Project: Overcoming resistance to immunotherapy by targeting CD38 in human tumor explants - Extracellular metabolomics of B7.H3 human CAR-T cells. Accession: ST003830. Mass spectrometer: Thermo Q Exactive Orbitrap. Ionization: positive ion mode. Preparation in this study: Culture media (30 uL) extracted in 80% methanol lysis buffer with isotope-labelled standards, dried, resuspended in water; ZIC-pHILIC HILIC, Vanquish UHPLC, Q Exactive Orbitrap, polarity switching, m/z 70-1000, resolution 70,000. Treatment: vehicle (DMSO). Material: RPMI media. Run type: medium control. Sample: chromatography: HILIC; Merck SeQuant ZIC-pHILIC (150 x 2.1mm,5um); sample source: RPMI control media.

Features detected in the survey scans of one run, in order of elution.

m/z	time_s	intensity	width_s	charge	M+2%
258.992	423	4.5e5	28	-	-
244.118	424	1.1e6	10	-	-
201.040	424	5.9e5	13	-	-
181.053	424	4.0e5	10	-	-
398.141	425	9.1e5	9	1	-
216.123	425	9.1e5	10	-	-
118.120	425	6.2e5	6	-	-
325.038	425	5.6e5	7	-	-
420.123	425	4.2e5	6	-	-
234.134	425	4.2e5	10	-	-
327.098	425	4.0e5	8	-	-
174.014	426	2.5e6	8	-	-
302.121	426	2.1e6	7	1	-
341.083	426	1.0e6	5	-	-
253.067	426	1.0e6	8	-	-
384.113	426	5.8e5	10	-	-
322.088	426	4.7e5	6	-	-
432.087	426	4.6e5	5	-	-
311.147	426	4.3e5	6	-	-
141.066	428	2.5e6	8	-	-
192.075	428	1.9e6	8	-	-
143.082	428	1.7e6	16	-	-
410.105	428	1.3e6	6	-	-
123.055	428	1.2e6	9	-	-
198.088	428	1.1e6	15	-	-
242.114	428	9.6e5	9	-	-
144.066	428	7.8e5	22	-	-
303.057	428	7.1e5	7	-	-
539.148	428	5.2e5	6	-	-
118.101	428	4.8e5	11	-	-
152.032	428	4.7e5	6	-	-
142.134	428	4.4e5	24	-	-
286.033	428	4.3e5	10	-	-
284.134	428	3.7e5	6	-	-
307.115	428	3.7e5	10	-	-
180.066	428	3.5e5	5	-	-
132.066	428	3.4e5	44	-	-
582.274	428	3.4e5	21	-	-
209.092	428	3.4e5	8	-	-
171.090	429	2.6e6	10	-	-
119.016	429	2.5e6	8	-	-
257.077	429	2.4e6	7	1	-
201.087	429	2.3e6	9	-	-
171.077	429	1.7e6	7	-	-
109.076	429	1.4e6	10	-	-
295.129	429	1.2e6	7	-	-
358.125	429	9.3e5	14	-	-
289.090	429	9.0e5	7	-	-
160.097	429	8.3e5	8	-	-
198.077	429	7.7e5	7	-	-
136.043	429	7.3e5	8	-	-
175.108	429	7.1e5	9	-	-
259.093	429	6.2e5	8	-	-
369.112	429	5.5e5	8	-	-
344.134	429	5.3e5	7	-	-
220.082	429	5.2e5	7	-	-
284.113	429	5.1e5	7	-	-
213.087	429	4.7e5	17	-	-
274.140	429	4.7e5	7	-	-
272.136	429	4.0e5	10	-	-
189.087	429	3.7e5	9	-	-
258.109	429	3.6e5	6	-	-
118.081	430	1.8e6	11	-	-
395.098	430	1.2e6	8	-	-
283.117	430	9.9e5	9	-	-
118.071	430	5.9e5	26	-	-
317.098	430	5.7e5	8	-	-
118.096	430	5.6e5	9	-	-
216.098	430	4.4e5	11	-	-
212.103	430	4.4e5	7	-	-
215.103	430	4.3e5	18	-	-
153.066	430	4.1e5	9	-	-
100.076	430	3.5e5	15	-	-
126.103	431	8.9e5	10	-	-
353.119	431	5.4e5	8	-	-
125.084	431	4.5e5	9	-	-
73.078	431	4.2e5	9	-	-
332.079	431	3.7e5	6	-	-
174.113	431	3.7e5	9	-	-
119.084	432	2.5e6	10	-	-
96.081	432	2.3e6	10	1	-
170.118	432	1.6e6	16	-	-
154.050	432	4.5e5	7	-	-
96.068	432	3.8e5	13	-	-
249.112	432	3.5e5	5	-	-
387.104	432	3.5e5	8	-	-
159.113	433	2.3e6	13	-	-
303.082	433	1.1e6	11	-	-
170.099	433	1.0e6	9	-	-
123.097	433	9.9e5	9	-	-
382.098	433	8.4e5	8	-	-
267.123	433	7.7e5	10	-	-
356.218	433	7.1e5	6	-	-
80.050	433	6.1e5	14	-	-
402.213	433	4.1e5	10	-	-
214.071	433	4.1e5	10	-	-
400.197	433	3.8e5	14	-	-
336.177	433	3.8e5	6	-	-
232.118	434	8.3e5	13	-	-
224.040	434	6.4e5	13	-	-
186.149	434	6.1e5	11	-	-
84.045	436	1.8e6	20	-	-
187.108	436	4.5e5	15	-	-
127.050	437	2.5e6	10	-	-
242.103	437	1.3e6	9	-	-
85.029	437	7.2e5	14	-	-
116.037	438	2.2e6	8	-	-
245.150	438	2.1e6	20	-	-
300.106	438	1.4e6	16	-	-
103.039	438	1.2e6	14	-	-
121.063	438	3.5e5	5	-	-
121.081	440	2.9e6	16	-	-
116.064	440	2.1e6	13	-	-
116.060	440	1.5e6	14	-	-
221.092	440	6.9e5	25	-	-
146.118	440	5.2e5	14	-	-
116.079	441	1.8e6	14	-	-
116.062	441	1.7e6	16	-	-
121.088	441	5.7e5	16	-	-
75.076	442	2.9e6	16	-	-
160.035	442	1.2e6	9	-	-
231.134	442	8.3e5	16	-	-
231.077	442	6.2e5	10	-	-
381.137	442	5.8e5	24	-	-
354.202	442	4.8e5	15	-	-
157.097	444	2.9e6	18	1	30
368.167	444	8.6e5	9	-	-
245.125	444	5.4e5	31	-	-
220.093	445	5.8e5	8	-	-
194.048	445	5.5e5	21	-	-
242.158	445	4.9e5	18	-	-
198.113	445	3.9e5	31	-	-
117.077	446	1.7e6	12	-	-
327.159	446	8.2e5	25	-	-
186.088	446	6.4e5	17	-	-
310.113	446	4.8e5	21	-	-
71.073	447	4.0e5	8	-	-
241.155	448	3.2e6	18	-	-
257.077	448	1.4e6	17	-	-
123.041	448	1.1e6	13	-	-
126.092	448	4.3e5	17	-	-
211.072	449	4.5e5	15	-	-
145.099	451	1.8e6	6	-	-
378.140	451	1.8e6	12	-	-
211.106	451	5.4e5	5	-	-
116.038	452	2.0e6	12	-	-
275.088	452	1.9e6	22	-	-
130.068	453	2.0e6	5	-	-
182.092	454	1.9e6	12	1	-
152.048	454	8.6e5	85	-	-
269.074	454	7.0e5	12	-	-
122.081	454	5.2e5	12	-	-
279.059	454	4.2e5	14	-	-
171.149	454	4.1e5	63	-	-
183.078	455	1.8e6	14	-	-
285.058	455	1.3e6	15	-	-
91.054	455	1.3e6	14	-	-
182.146	455	9.2e5	14	-	-
103.054	455	9.1e5	14	-	-
113.035	455	8.4e5	15	-	-
164.071	455	8.2e5	14	-	-
257.125	455	6.5e5	21	-	-
173.082	455	5.7e5	14	-	-
175.072	455	5.6e5	22	-	-
217.119	455	4.4e5	16	-	-
139.050	455	3.8e5	23	-	-
277.089	455	3.5e5	7	-	-
104.071	456	3.1e6	9	-	-
366.116	456	1.4e6	14	-	-
156.074	456	1.4e6	13	-	-
226.045	456	1.4e6	15	-	-
242.150	456	7.2e5	13	-	-
109.076	456	5.2e5	20	-	-
109.065	456	3.5e5	12	-	-
137.060	457	1.9e6	14	-	-
212.103	457	1.7e6	16	-	-
126.103	457	1.7e6	15	1	-
127.076	457	1.7e6	14	-	-
203.103	457	1.2e6	14	-	-
300.134	457	7.3e5	18	-	-
73.076	457	5.4e5	7	-	-
160.108	457	5.4e5	12	-	-
137.073	457	4.9e5	7	-	-
173.056	457	4.7e5	30	-	-
597.112	457	4.6e5	16	-	-
144.096	457	4.2e5	13	-	-
194.113	457	3.9e5	12	-	-
288.203	457	3.8e5	15	-	-
219.134	457	3.6e5	12	-	-
444.151	459	2.5e6	15	-	-
191.105	459	2.4e6	13	-	-
264.080	459	1.4e6	20	-	-
95.049	459	1.0e6	12	-	-
206.082	459	9.5e5	10	-	-
107.049	459	8.8e5	15	-	-
576.134	459	8.5e5	23	-	-
303.082	459	5.6e5	20	-	-
382.090	459	4.1e5	9	-	-
77.039	459	4.0e5	7	-	-
129.092	459	3.6e5	13	-	-
577.126	459	3.4e5	17	-	-
150.076	460	1.9e6	17	-	-
171.090	460	1.1e6	20	-	-
160.076	460	6.1e5	15	-	-
286.104	460	5.7e5	21	-	-
182.055	460	3.8e5	12	-	-
223.108	461	1.1e6	16	-	-
136.081	461	7.6e5	13	-	-
117.068	461	5.7e5	5	-	-
167.059	461	4.9e5	15	-	-
187.144	461	4.2e5	68	-	-
171.077	462	3.2e6	14	-	-
575.131	462	3.0e6	23	-	-
202.119	462	2.0e6	17	-	-
100.076	462	1.4e6	12	-	-
115.039	462	1.4e6	15	-	-
153.066	462	6.9e5	20	-	-
445.154	462	5.7e5	14	-	-
123.055	462	5.5e5	68	-	-
126.066	462	3.6e5	24	-	-
273.108	463	1.2e6	28	-	-
367.050	463	7.0e5	22	-	-
242.284	463	5.1e5	14	-	-
420.213	463	4.8e5	14	-	-
144.982	464	1.4e6	26	-	-
228.196	464	9.9e5	67	-	-
184.072	464	6.3e5	21	-	-
115.050	464	6.2e5	21	-	-
268.093	464	4.3e5	24	-	-
172.133	465	2.6e6	66	1	-
190.108	465	2.3e6	64	-	-
88.076	465	1.3e6	66	-	-
194.085	465	1.1e6	69	-	-
280.139	465	6.9e5	40	-	-
168.139	465	5.8e5	59	-	-
172.080	465	4.2e5	13	-	-
112.112	465	3.9e5	30	-	-
144.102	467	2.5e6	5	-	-
162.103	467	9.0e5	14	-	-
133.061	467	8.0e5	10	-	-
146.981	467	5.7e5	29	-	-
201.051	467	4.9e5	16	-	-
251.988	467	3.5e5	35	-	-
187.072	468	2.3e6	25	1	-
236.014	468	2.0e6	38	-	-
291.119	468	9.1e5	15	-	-
200.201	468	6.2e5	25	-	-
169.061	468	5.6e5	26	-	-
230.066	468	4.4e5	21	-	-
449.039	468	3.9e5	16	-	-
161.092	469	3.2e6	13	1	-
163.110	469	1.6e6	14	-	-
162.122	469	1.2e6	12	-	-
162.057	469	1.0e6	14	-	-
162.101	469	6.8e5	8	-	-
154.057	469	5.9e5	10	-	-
138.055	469	4.9e5	22	-	-
279.159	469	4.2e5	62	-	-
162.126	469	4.0e5	8	-	-
180.069	469	4.0e5	12	-	-
236.077	469	3.7e5	13	-	-
144.066	470	1.4e6	20	-	-
102.091	470	7.7e5	10	-	-
204.160	470	5.8e5	15	-	-
308.113	470	4.7e5	24	-	-
141.066	471	1.4e6	20	-	-
350.162	471	1.2e6	9	-	-
184.061	471	1.1e6	36	-	-
251.075	471	8.7e5	12	-	-
206.045	471	6.8e5	10	-	-
215.103	471	6.1e5	22	-	-
186.160	471	3.8e5	69	-	-
229.093	472	1.2e6	12	-	-
234.117	472	8.3e5	14	-	-
367.098	472	6.7e5	10	-	-
260.197	472	4.2e5	22	-	-
337.161	472	3.4e5	15	-	-
145.105	474	1.5e6	7	-	-
198.076	474	9.9e5	20	-	-
259.140	474	9.1e5	16	-	-
206.103	474	5.9e5	13	-	-
212.067	474	5.5e5	12	-	-
385.004	474	4.3e5	25	-	-
156.066	474	3.8e5	14	-	-
202.071	475	1.1e6	21	-	-
155.082	475	7.8e5	28	-	-
245.113	475	4.6e5	51	-	-
550.195	476	1.3e6	13	1	-
89.035	476	1.2e6	12	-	-
356.088	476	8.0e5	12	-	-
257.027	476	6.0e5	13	-	-
573.054	476	4.3e5	20	-	-
549.199	476	3.7e5	13	-	-
274.140	476	3.6e5	20	-	-
190.119	476	3.4e5	10	-	-
264.108	476	3.4e5	20	-	-
451.173	477	1.1e6	12	-	-
494.080	477	7.7e5	17	-	-
250.051	477	7.3e5	24	-	-
294.155	477	5.9e5	41	-	-
277.090	477	5.5e5	13	-	-
325.089	477	4.9e5	12	-	-
175.099	478	9.3e5	14	-	-
261.122	478	5.6e5	18	-	-
166.071	478	5.0e5	28	-	-
165.051	478	4.5e5	25	-	-
270.145	478	4.3e5	10	-	-
174.040	478	4.3e5	17	-	-
379.121	478	3.6e5	10	-	-
307.027	479	8.0e5	21	-	-
244.079	479	6.5e5	14	-	-
175.170	479	3.4e5	14	-	-
579.152	480	2.3e6	12	1	-
406.080	480	1.8e6	13	-	-
127.039	480	1.5e6	16	-	-
490.121	480	1.1e6	17	-	-
413.084	480	1.0e6	15	-	-
157.098	480	7.0e5	20	-	-
469.080	480	6.9e5	14	-	-
234.097	480	5.6e5	29	-	-
163.060	480	5.4e5	17	-	-
218.114	480	4.3e5	20	-	-
297.078	480	4.2e5	16	-	-
262.092	480	4.2e5	21	-	-
115.087	480	4.0e5	20	-	-
312.111	480	3.6e5	20	-	-
204.087	482	3.3e6	16	1	-
145.050	482	2.0e6	16	-	-
85.029	482	1.7e6	16	-	-
578.156	482	1.3e6	12	-	-
129.102	482	1.3e6	14	-	-
495.077	482	1.3e6	17	1	-
243.098	482	1.3e6	14	-	-
368.136	482	9.9e5	13	-	-
595.126	482	6.3e5	10	-	-
97.029	482	5.9e5	15	-	-
394.084	482	5.6e5	17	-	-
192.102	482	4.7e5	23	-	-
248.077	482	4.6e5	32	-	-
376.102	482	4.2e5	14	-	-
488.179	482	4.1e5	15	-	-
429.058	482	3.8e5	12	-	-
173.104	482	3.5e5	56	-	-
511.050	482	3.4e5	12	-	-
147.023	483	2.4e6	18	-	-
197.090	483	1.6e6	17	-	-
176.106	483	1.3e6	15	-	-
156.102	483	1.2e6	15	-	-
216.098	483	9.5e5	13	-	-
194.118	483	8.3e5	64	-	-
195.038	483	7.6e5	12	-	-
382.152	483	6.5e5	16	-	-
462.154	483	5.8e5	15	-	-
155.045	483	5.6e5	14	-	-
207.098	483	5.1e5	14	-	-
333.100	483	4.7e5	14	-	-
574.196	483	4.7e5	16	-	-
358.125	483	4.4e5	24	-	-
472.184	484	1.1e6	12	1	-
302.071	485	1.3e6	20	-	-
305.146	485	4.2e5	20	-	-
471.188	485	4.0e5	10	-	-
287.081	486	2.2e6	12	1	-
332.096	486	2.2e6	14	-	-
188.092	486	6.3e5	10	-	-
348.069	486	4.5e5	9	-	-
240.108	486	3.8e5	8	-	-
310.113	487	2.3e6	14	1	-
106.086	487	2.1e6	17	-	-
329.062	487	1.6e6	10	-	-
222.043	487	7.8e5	14	-	-
489.125	487	4.7e5	15	-	-
225.099	487	4.0e5	17	-	-
319.076	487	3.6e5	10	-	-
124.087	489	2.7e6	40	-	-
349.052	489	2.7e6	9	1	-
84.081	489	5.8e5	15	-	-
262.129	489	5.7e5	39	-	-
248.124	489	4.2e5	29	-	-
155.107	489	3.9e5	37	-	-
351.044	489	3.6e5	10	-	-
241.130	490	2.9e6	16	1	-
951.045	490	2.0e6	17	-	-
159.077	490	1.5e6	14	-	-
302.135	490	7.4e5	23	-	-
203.139	490	6.7e5	20	-	-
257.085	490	5.1e5	18	-	-
951.379	490	5.0e5	24	-	-
306.058	490	4.9e5	8	-	-
380.049	490	4.4e5	24	-	-
205.082	490	3.9e5	13	-	-
231.098	491	1.9e6	81	-	-
318.130	491	7.8e5	13	-	-
246.108	491	7.3e5	13	-	-
167.053	491	7.2e5	8	-	-
187.225	491	5.9e5	87	-	-
128.107	491	5.4e5	154	-	-
341.084	491	4.3e5	8	-	-
216.113	491	3.7e5	46	-	-
261.156	491	3.6e5	14	-	-
